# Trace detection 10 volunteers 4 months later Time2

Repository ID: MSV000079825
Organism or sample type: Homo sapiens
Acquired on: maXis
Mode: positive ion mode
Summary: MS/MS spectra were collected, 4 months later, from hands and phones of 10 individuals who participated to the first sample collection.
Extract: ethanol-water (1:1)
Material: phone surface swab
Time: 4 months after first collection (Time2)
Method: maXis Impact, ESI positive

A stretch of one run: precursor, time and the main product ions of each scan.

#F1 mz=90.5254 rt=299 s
79.0174 Th / 39
79.0933 Th / 5
83.9973 Th / 31
84.1141 Th / 36
88.0218 Th / 100

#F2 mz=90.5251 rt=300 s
79.0176 Th / 76
88.0229 Th / 100

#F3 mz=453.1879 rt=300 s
121.0418 Th / 8
131.0807 Th / 9
138.0313 Th / 9
157.0886 Th / 8
163.1118 Th / 9
166.0146 Th / 8
170.1013 Th / 8
219.1433 Th / 18
235.1641 Th / 8
253.1573 Th / 8
255.2070 Th / 8
259.1710 Th / 8
288.0513 Th / 8
352.1816 Th / 8
353.1085 Th / 8
406.1212 Th / 9
431.3225 Th / 8
453.1883 Th / 100

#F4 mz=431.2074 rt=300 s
81.0290 Th / 10
101.0595 Th / 10
111.0448 Th / 16
133.0653 Th / 100
134.0697 Th / 12
149.0961 Th / 10
151.0736 Th / 10
183.1277 Th / 10
226.1783 Th / 10
258.0572 Th / 12
296.0196 Th / 11
297.1351 Th / 41
298.1432 Th / 18
298.2739 Th / 15
329.3051 Th / 12
373.2534 Th / 10
381.1616 Th / 10
429.2826 Th / 20

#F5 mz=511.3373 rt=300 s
97.0624 Th / 10
109.1001 Th / 10
123.0791 Th / 10
127.0383 Th / 10
139.0509 Th / 19
146.0884 Th / 10
225.0901 Th / 10
269.1428 Th / 11
275.1641 Th / 10
342.1955 Th / 11
380.2995 Th / 11
403.2227 Th / 10
493.3262 Th / 13
497.3003 Th / 10
505.3479 Th / 11
508.2855 Th / 12
509.2894 Th / 11
511.3359 Th / 100

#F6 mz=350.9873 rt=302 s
88.9850 Th / 20
142.9375 Th / 20
165.0340 Th / 24
166.0531 Th / 20
179.0969 Th / 18
193.1258 Th / 19
219.1640 Th / 19
260.1717 Th / 22
263.0688 Th / 21
265.0707 Th / 19
293.1573 Th / 18
315.1258 Th / 21
315.1837 Th / 18
326.1492 Th / 18
331.0592 Th / 18
348.9928 Th / 34
349.0403 Th / 22
350.9863 Th / 100

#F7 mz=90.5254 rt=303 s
79.0167 Th / 51
88.0003 Th / 19
88.0249 Th / 100

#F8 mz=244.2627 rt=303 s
77.0151 Th / 4
86.0601 Th / 5
107.9702 Th / 8
123.1122 Th / 6
139.0715 Th / 6
147.1126 Th / 8
151.1322 Th / 4
190.9168 Th / 3
191.9632 Th / 1
194.9666 Th / 9
197.1541 Th / 7
202.8563 Th / 2
214.0966 Th / 13
222.0846 Th / 9
226.2532 Th / 9
228.0649 Th / 8
237.0756 Th / 7
244.2631 Th / 100

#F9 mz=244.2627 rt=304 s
111.9773 Th / 8
126.0534 Th / 8
152.1102 Th / 9
158.9501 Th / 8
171.0138 Th / 10
174.1511 Th / 11
177.9669 Th / 11
181.0332 Th / 12
203.9037 Th / 8
204.1084 Th / 12
212.9422 Th / 16
222.1055 Th / 8
224.1002 Th / 12
225.9033 Th / 10
227.0204 Th / 10
227.1808 Th / 8
234.1401 Th / 14
244.2641 Th / 100

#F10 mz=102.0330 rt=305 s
79.0183 Th / 100
84.9596 Th / 16
87.9518 Th / 7
88.0222 Th / 63
92.8830 Th / 8
97.0285 Th / 57
98.1360 Th / 10
102.0303 Th / 17

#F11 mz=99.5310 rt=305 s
79.0014 Th / 100
88.0078 Th / 65
88.0246 Th / 64
91.0072 Th / 79
91.0262 Th / 62
97.0076 Th / 81
97.0269 Th / 94

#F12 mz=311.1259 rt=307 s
113.0941 Th / 5
127.0609 Th / 7
137.0255 Th / 7
142.9381 Th / 31
160.9409 Th / 5
171.0101 Th / 5
173.1283 Th / 7
183.1724 Th / 11
184.1770 Th / 7
247.1987 Th / 6
263.1981 Th / 5
275.1214 Th / 5
282.1440 Th / 6
289.2755 Th / 5
292.6839 Th / 5
294.2249 Th / 5
300.8986 Th / 5
311.1261 Th / 100
